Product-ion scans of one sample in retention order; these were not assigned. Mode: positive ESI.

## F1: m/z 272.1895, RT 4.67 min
• 175.0595;100
• 270.1843;84
• 186.0511;63
• 184.0723;59
• 159.0580;46
• 185.0793;38
• 172.0702;34
• 270.3130;33
• 188.0635;26
• 173.0739;24
• 176.0697;20
• 200.1012;16
• 236.7440;13
• 131.0637;12

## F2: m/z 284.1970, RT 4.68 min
• 186.0511;100
• 175.0564;87
• 184.0701;45
• 188.0673;38
• 146.0543;29
• 174.0517;23
• 159.0619;19
• 200.0701;15
• 147.0570;9
• 187.0518;9
• 173.0726;9
• 201.0723;9
• 214.0838;9
• 176.0638;8

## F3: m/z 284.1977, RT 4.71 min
• 186.0512;100
• 175.0575;55
• 284.2002;22
• 146.0552;18
• 188.0694;16
• 202.0801;15
• 200.0698;9
• 176.0642;9
• 187.0531;8
• 201.0743;8
• 184.0684;7
• 174.0463;7
• 147.0591;5
• 185.0778;4

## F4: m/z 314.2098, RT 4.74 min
• 314.2124;100
• 159.0628;65
• 184.0719;49
• 172.0694;28
• 175.0575;25
• 158.0522;24
• 174.0522;17
• 162.0501;15
• 312.1973;14
• 188.0681;12
• 185.0792;11
• 296.1949;11
• 212.1003;10
• 183.0693;9

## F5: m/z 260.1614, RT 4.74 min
• 260.1617;100
• 175.0564;47
• 147.0627;13
• 146.0570;13
• 148.0683;8
• 130.0512;5
• 176.0554;4
• 188.0648;4
• 118.0553;4
• 162.0351;3
• 174.0481;3
• 133.0415;3
• 186.0647;3
• 190.0680;3

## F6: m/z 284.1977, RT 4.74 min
• 186.0522;100
• 175.0577;48
• 284.2017;33
• 188.0658;23
• 184.0707;20
• 146.0527;19
• 174.0473;14
• 202.0797;13
• 172.0717;11
• 200.0651;9
• 147.0595;9
• 187.0539;7
• 198.0882;6
• 159.0582;6

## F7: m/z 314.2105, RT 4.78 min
• 314.2122;100
• 159.0614;57
• 172.0717;42
• 175.0590;17
• 184.0704;16
• 160.0677;15
• 162.0499;15
• 198.0856;13
• 296.2013;12
• 173.0741;10
• 188.0660;10
• 176.0641;9
• 158.0550;9
• 212.1044;8

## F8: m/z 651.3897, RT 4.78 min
• 171.1316;100
• 153.1202;62
• 239.0850;19
• 135.1061;16
• 172.1416;12
• 189.1462;10
• 111.0330;9
• 201.0764;9
• 101.0466;8
• 153.0555;8
• 213.0732;7
• 154.1234;7
• 257.1053;6
• 136.1106;5

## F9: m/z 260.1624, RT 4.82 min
• 260.1648;100
• 175.0579;77
• 258.1472;17
• 189.0705;12
• 147.0604;10
• 159.0630;8
• 176.0591;8
• 188.0720;8
• 186.0472;7
• 187.0572;7
• 119.0619;6
• 177.1230;5
• 202.0903;5
• 174.0509;4

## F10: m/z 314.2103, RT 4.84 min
• 314.2105;100
• 175.0566;21
• 159.0623;21
• 198.0886;18
• 146.0542;11
• 188.0673;10
• 172.0715;9
• 312.2272;9
• 174.0522;7
• 184.0715;7
• 162.0506;6
• 183.0646;6
• 158.0545;6
• 160.0667;5

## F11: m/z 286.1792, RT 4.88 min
• 286.1815;100
• 186.0516;60
• 175.0585;50
• 188.0678;16
• 146.0537;8
• 187.0552;7
• 200.0692;6
• 147.0617;6
• 174.0506;5
• 201.0766;5
• 202.0845;4
• 189.0724;4
• 176.0622;3
• 162.0497;2

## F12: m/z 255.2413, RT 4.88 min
• 130.1512;100
• 173.1587;19
• 131.1562;12
• 188.0697;7
• 95.0689;6
• 181.1412;5
• 184.0699;5
• 255.2413;4
• 175.0588;4

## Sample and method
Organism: Pseudomonas aeruginosa
Mass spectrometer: microTOF LC
Preparation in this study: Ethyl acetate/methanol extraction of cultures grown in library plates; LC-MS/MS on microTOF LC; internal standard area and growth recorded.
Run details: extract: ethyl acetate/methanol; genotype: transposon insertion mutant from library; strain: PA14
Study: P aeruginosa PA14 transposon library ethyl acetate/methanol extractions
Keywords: proteomics
